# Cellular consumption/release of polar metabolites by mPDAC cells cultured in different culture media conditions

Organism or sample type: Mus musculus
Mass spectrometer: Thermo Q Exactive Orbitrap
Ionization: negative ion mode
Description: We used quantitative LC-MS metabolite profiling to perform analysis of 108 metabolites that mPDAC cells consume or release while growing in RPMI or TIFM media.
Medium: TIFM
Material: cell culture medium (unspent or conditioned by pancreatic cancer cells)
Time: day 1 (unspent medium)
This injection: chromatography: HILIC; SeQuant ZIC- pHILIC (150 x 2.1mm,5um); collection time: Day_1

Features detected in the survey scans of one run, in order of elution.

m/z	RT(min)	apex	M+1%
178.967	7.14	2.3e4	-
133.049	7.16	1.8e5	-
159.487	7.16	3.8e4	-
333.994	7.16	2.5e4	-
133.925	7.16	2.4e4	-
381.978	7.16	2.1e4	-
133.058	7.18	1.8e5	10
309.017	7.18	1.4e5	-
128.031	7.18	1.3e5	-
128.041	7.18	1.2e5	-
297.000	7.18	1.0e5	-
143.917	7.18	9.9e4	-
129.034	7.18	6.1e4	-
227.963	7.18	3.2e4	-
195.028	7.18	2.5e4	-
187.907	7.18	2.1e4	-
257.080	7.20	9.5e4	15
134.050	7.20	8.3e4	-
155.035	7.20	7.1e4	-
232.979	7.20	5.7e4	-
284.079	7.20	5.2e4	-
217.036	7.20	3.0e4	-
865.174	7.20	2.6e4	-
267.114	7.22	2.3e5	-
303.003	7.22	1.4e5	-
229.042	7.22	9.8e4	-
201.115	7.22	9.5e4	-
423.941	7.22	5.7e4	-
228.972	7.22	5.5e4	-
79.031	7.22	4.5e4	-
93.009	7.22	4.2e4	-
150.018	7.22	4.2e4	-
289.096	7.22	4.2e4	-
138.371	7.22	3.6e4	-
149.996	7.22	3.1e4	-
662.408	7.22	2.6e4	-
138.021	7.22	2.0e4	-
308.019	7.24	2.1e5	-
288.086	7.24	1.0e5	-
201.041	7.24	6.9e4	-
121.005	7.24	3.8e4	-
223.023	7.24	3.3e4	-
351.863	7.24	3.1e4	-
243.083	7.24	2.8e4	-
379.981	7.26	1.6e5	-
128.032	7.26	1.2e5	-
304.000	7.26	9.9e4	-
196.024	7.26	4.0e4	-
637.954	7.26	3.8e4	-
141.987	7.26	3.4e4	-
137.025	7.26	2.4e4	-
464.194	7.26	2.3e4	-
159.548	7.26	2.1e4	-
127.898	7.26	2.1e4	-
423.977	7.28	3.6e4	-
130.043	7.28	2.4e4	-
125.901	7.30	3.4e4	-
80.976	7.30	3.1e4	-
366.987	7.30	3.1e4	-
108.008	7.30	2.1e4	-
128.982	7.32	4.3e4	-
230.969	7.32	2.5e4	-
322.940	7.32	2.4e4	-
90.997	7.34	3.2e4	-
404.889	7.34	2.5e4	-
84.991	7.36	1.6e5	-
273.885	7.36	9.6e4	-
194.097	7.36	6.6e4	-
163.083	7.36	6.0e4	-
142.984	7.36	3.4e4	-
439.018	7.36	2.8e4	-
428.841	7.36	2.6e4	-
93.997	7.36	2.2e4	-
202.671	7.36	2.0e4	-
88.005	7.38	1.4e5	-
361.041	7.38	1.2e5	13
256.088	7.38	5.7e4	-
150.964	7.38	3.6e4	-
339.203	7.38	2.6e4	-
107.017	7.38	2.3e4	-
218.952	7.38	2.1e4	-
268.948	7.38	2.0e4	-
112.987	7.40	1.1e5	-
278.932	7.40	6.2e4	-
190.957	7.40	5.8e4	-
326.911	7.40	3.7e4	-
244.961	7.40	3.7e4	-
159.492	7.40	3.4e4	-
200.954	7.40	2.6e4	-
199.099	7.40	2.1e4	-
149.048	7.42	2.2e5	-
146.047	7.42	7.5e4	-
151.064	7.42	6.4e4	-
219.965	7.42	5.4e4	-
159.060	7.42	5.0e4	-
131.038	7.42	5.0e4	-
423.934	7.42	3.9e4	-
220.962	7.42	3.8e4	-
152.979	7.42	3.2e4	-
256.929	7.42	2.6e4	-
144.031	7.42	2.1e4	-
168.975	7.42	2.0e4	-
137.037	7.44	1.6e5	8
119.036	7.44	9.1e4	-
136.041	7.44	8.6e4	-
323.015	7.44	6.7e4	-
189.042	7.44	2.7e4	-
270.891	7.44	2.5e4	-
296.943	7.44	2.4e4	-
179.078	7.44	2.0e4	-
350.864	7.48	9.0e4	-
102.020	7.48	4.2e4	-
179.087	7.48	2.5e4	-
662.396	7.48	2.4e4	-
182.059	7.48	2.4e4	-
114.020	7.48	2.3e4	-
208.936	7.50	2.0e5	-
252.886	7.50	1.4e5	-
124.992	7.50	1.4e5	-
135.946	7.50	7.6e4	-
210.933	7.50	7.4e4	-
370.872	7.50	5.1e4	-
298.959	7.50	4.7e4	-
414.879	7.50	4.6e4	-
173.083	7.50	4.2e4	-
312.902	7.50	3.7e4	-
159.489	7.50	3.5e4	-
115.922	7.50	2.5e4	-
161.068	7.52	6.1e4	-
433.045	7.52	5.0e4	-
174.963	7.52	4.8e4	-
311.904	7.52	4.5e4	-
127.949	7.52	3.7e4	-
499.153	7.52	2.9e4	-
485.137	7.52	2.5e4	-
406.906	7.52	2.3e4	-
334.961	7.52	2.1e4	-
411.093	7.54	1.0e5	18
259.078	7.54	8.9e4	13
423.928	7.54	3.5e4	-
330.864	7.54	2.9e4	-
474.846	7.54	2.3e4	-
489.070	7.54	2.0e4	-
310.905	7.56	2.2e5	-
254.884	7.56	1.4e5	-
292.894	7.56	6.2e4	-
234.924	7.56	5.1e4	-
362.061	7.56	3.9e4	-
115.005	7.56	3.4e4	-
332.862	7.56	3.4e4	-
252.094	7.56	2.6e4	-
209.936	7.56	2.2e4	-
336.901	7.58	1.1e5	28
277.966	7.58	6.4e4	-
94.978	7.58	5.2e4	-
270.113	7.58	4.1e4	-
335.905	7.58	3.0e4	-
637.945	7.58	2.9e4	-
233.976	7.58	2.9e4	-
172.951	7.58	2.8e4	-
420.858	7.58	2.7e4	-
155.948	7.58	2.6e4	-
365.990	7.58	2.3e4	-
396.868	7.58	2.1e4	-
343.066	7.58	2.1e4	-
174.956	7.60	2.1e5	-
76.971	7.60	1.8e5	-
313.934	7.60	1.1e5	-
373.006	7.60	1.1e5	18
263.146	7.60	8.3e4	-
233.926	7.60	7.2e4	-
358.883	7.60	4.2e4	-
133.015	7.60	2.8e4	-
339.994	7.60	2.2e4	-
199.039	7.62	2.4e5	-
166.027	7.62	1.8e5	-
171.068	7.62	1.6e5	9
274.883	7.62	4.6e4	-
237.952	7.62	4.1e4	-
206.952	7.62	2.9e4	-
311.954	7.62	2.7e4	-
128.073	7.64	1.3e5	-
336.010	7.64	3.6e4	-
162.044	7.66	1.1e5	-
241.107	7.66	4.4e4	-
291.038	7.66	3.5e4	-
292.036	7.66	3.2e4	-
212.061	7.66	3.0e4	-
75.009	7.68	4.0e4	-
290.896	7.68	3.6e4	-
159.492	7.68	3.3e4	-
368.017	7.68	2.3e4	-
215.999	7.68	2.1e4	-
198.956	7.70	1.4e5	-
320.898	7.70	4.4e4	-
94.973	7.70	2.5e4	-
117.070	7.70	2.3e4	-
360.891	7.70	2.2e4	-
195.161	7.70	2.2e4	-
94.993	7.70	2.1e4	-
334.986	7.70	2.1e4	-
76.873	7.70	2.0e4	-
94.978	7.72	5.7e4	-
116.067	7.72	2.3e4	-
143.073	7.72	2.3e4	-
865.163	7.72	2.0e4	-
166.959	7.74	6.6e4	-
249.105	7.74	5.1e4	-
250.954	7.74	4.2e4	-
204.915	7.74	3.1e4	-
124.008	7.74	2.5e4	-
139.977	7.74	2.4e4	-
246.963	7.74	2.0e4	-
258.923	7.76	7.4e4	-
94.984	7.76	6.1e4	-
398.876	7.76	3.2e4	-
290.022	7.76	2.6e4	-
160.951	7.76	2.0e4	-
277.934	7.76	2.0e4	-
389.161	7.78	6.8e4	-
285.088	7.78	4.6e4	-
384.961	7.78	4.0e4	-
232.952	7.78	3.8e4	-
235.010	7.78	3.0e4	-
115.004	7.78	2.8e4	-
140.920	7.78	2.5e4	-
185.966	7.78	2.5e4	-
255.883	7.78	2.1e4	-
523.372	7.78	2.0e4	-
152.024	7.80	1.9e5	-
230.954	7.80	3.9e4	-
256.035	7.80	3.4e4	-
94.991	7.80	2.9e4	-
145.985	7.80	2.6e4	-
334.958	7.80	2.2e4	-
145.052	7.80	2.0e4	-
477.221	7.80	2.0e4	-
334.157	7.80	2.0e4	-
137.988	7.82	1.4e5	-
173.010	7.82	7.7e4	-
423.942	7.82	3.7e4	-
376.894	7.82	2.2e4	-
286.914	7.84	4.2e4	-
213.002	7.84	4.1e4	-
280.071	7.84	3.0e4	-
151.018	7.84	2.9e4	-
156.945	7.84	2.5e4	-
87.046	7.84	2.2e4	-
553.712	7.84	2.1e4	-
294.906	7.84	2.1e4	-
346.942	7.84	2.0e4	-
289.108	7.84	2.0e4	-
196.905	7.86	8.1e4	-
151.035	7.86	4.2e4	-
276.534	7.86	3.4e4	-
115.004	7.86	3.0e4	-
257.927	7.86	2.8e4	-
352.861	7.86	2.3e4	-
323.033	7.86	2.2e4	-
173.058	7.88	5.5e4	-
200.097	7.88	3.0e4	-
150.020	7.88	2.6e4	-
458.843	7.88	2.5e4	-
116.961	7.88	2.3e4	-
298.916	7.90	7.7e4	-
122.969	7.90	7.1e4	-
228.934	7.90	6.3e4	-
220.938	7.90	3.4e4	-
157.125	7.90	2.4e4	-
154.949	7.92	2.3e5	-
162.962	7.92	5.3e4	-
184.970	7.92	4.5e4	-
134.974	7.92	3.8e4	-
122.026	7.92	2.4e4	-
314.933	7.92	2.0e4	-
138.989	7.94	9.1e4	-
120.050	7.94	3.4e4	-
156.007	7.94	3.1e4	-
333.137	7.94	3.0e4	-
242.963	7.94	2.6e4	-
288.911	7.94	2.4e4	-
297.920	7.94	2.3e4	-
187.099	7.96	1.1e5	11
288.024	7.96	1.1e5	-
236.955	7.96	6.7e4	-
355.069	7.96	5.7e4	-
282.087	7.96	5.1e4	-
199.956	7.96	2.0e4	-
293.041	7.98	5.2e4	-
152.004	7.98	4.0e4	-
180.099	7.98	2.6e4	-
416.010	8.00	1.5e5	-
118.070	8.00	7.1e4	-
415.013	8.00	2.7e4	-
227.131	8.00	2.5e4	-
164.037	8.00	2.4e4	-
91.023	8.00	2.1e4	-
276.014	8.02	6.6e4	-
340.029	8.02	6.0e4	-
276.160	8.04	1.8e5	-
301.128	8.04	1.2e5	-
339.032	8.04	9.8e4	-
114.935	8.04	4.7e4	-
129.020	8.04	4.3e4	-
464.257	8.04	3.6e4	-
359.981	8.04	3.6e4	-
98.830	8.04	2.2e4	-
74.226	8.04	2.2e4	-
164.075	8.06	1.9e5	-
105.039	8.06	1.5e5	-
120.068	8.06	8.0e4	-
502.107	8.06	6.8e4	-
98.026	8.06	3.6e4	-
115.994	8.06	2.3e4	-
146.692	8.06	2.1e4	-
238.004	8.08	2.4e5	-
495.118	8.08	8.0e4	-
94.984	8.08	6.8e4	-
187.110	8.08	6.7e4	-
304.018	8.08	4.7e4	-
118.993	8.08	3.6e4	-
262.051	8.10	9.0e4	-
290.140	8.10	6.1e4	-
523.382	8.10	5.3e4	-
115.974	8.10	4.3e4	-
423.942	8.12	1.8e5	-
136.053	8.12	1.5e5	-
417.141	8.12	1.5e5	-
312.163	8.12	1.1e5	-
154.072	8.12	8.0e4	-
117.930	8.12	7.9e4	-
261.086	8.12	6.1e4	-
484.232	8.12	5.6e4	-
119.946	8.12	4.7e4	-
88.799	8.12	4.0e4	-
159.493	8.14	1.3e5	-
156.105	8.14	1.0e5	-
320.131	8.14	8.8e4	-
162.539	8.14	6.2e4	-
146.692	8.14	6.0e4	-
284.027	8.14	5.6e4	-
250.850	8.14	5.6e4	-
149.317	8.14	5.6e4	-
97.521	8.14	5.4e4	-
232.614	8.14	5.3e4	-
262.058	8.14	5.3e4	-
109.795	8.14	4.8e4	-
113.813	8.14	4.3e4	-
97.989	8.14	4.2e4	-
74.210	8.14	4.0e4	-
133.802	8.14	3.9e4	-
135.321	8.14	3.9e4	-
157.052	8.14	3.9e4	-
80.289	8.16	2.2e5	-
394.213	8.16	2.2e5	-
334.963	8.16	9.5e4	-
350.361	8.16	8.6e4	-
188.417	8.16	8.0e4	-
138.025	8.16	7.6e4	-
140.073	8.16	7.4e4	-
205.874	8.16	7.2e4	-
94.978	8.16	7.2e4	-
323.050	8.16	7.1e4	-
85.197	8.16	6.9e4	-
261.015	8.16	6.8e4	-
259.050	8.16	6.7e4	-
294.404	8.16	6.5e4	-
211.733	8.16	6.4e4	-
92.471	8.16	6.3e4	-
216.295	8.16	6.2e4	-
125.902	8.16	5.8e4	-
128.692	8.16	5.5e4	-
345.182	8.16	5.2e4	-
80.040	8.16	5.0e4	-
264.922	8.16	5.0e4	-
85.176	8.16	5.0e4	-
117.436	8.16	5.0e4	-
115.982	8.16	4.9e4	-
105.986	8.16	4.9e4	-
152.924	8.16	4.8e4	-
98.786	8.16	4.6e4	-
98.814	8.16	4.5e4	-
81.197	8.16	4.1e4	-
74.222	8.16	3.9e4	-
80.141	8.16	3.8e4	-
85.251	8.16	3.8e4	-
85.223	8.16	3.8e4	-
74.214	8.16	3.8e4	-
133.015	8.16	3.8e4	-
85.203	8.16	3.8e4	-
90.031	8.16	3.6e4	-
115.935	8.16	3.5e4	-
102.372	8.16	3.0e4	-
118.042	8.18	1.8e5	-
240.062	8.18	1.7e5	-
123.049	8.18	1.6e5	-
154.064	8.18	1.5e5	-
198.036	8.18	1.5e5	-
359.137	8.18	1.2e5	-
865.174	8.18	1.1e5	-
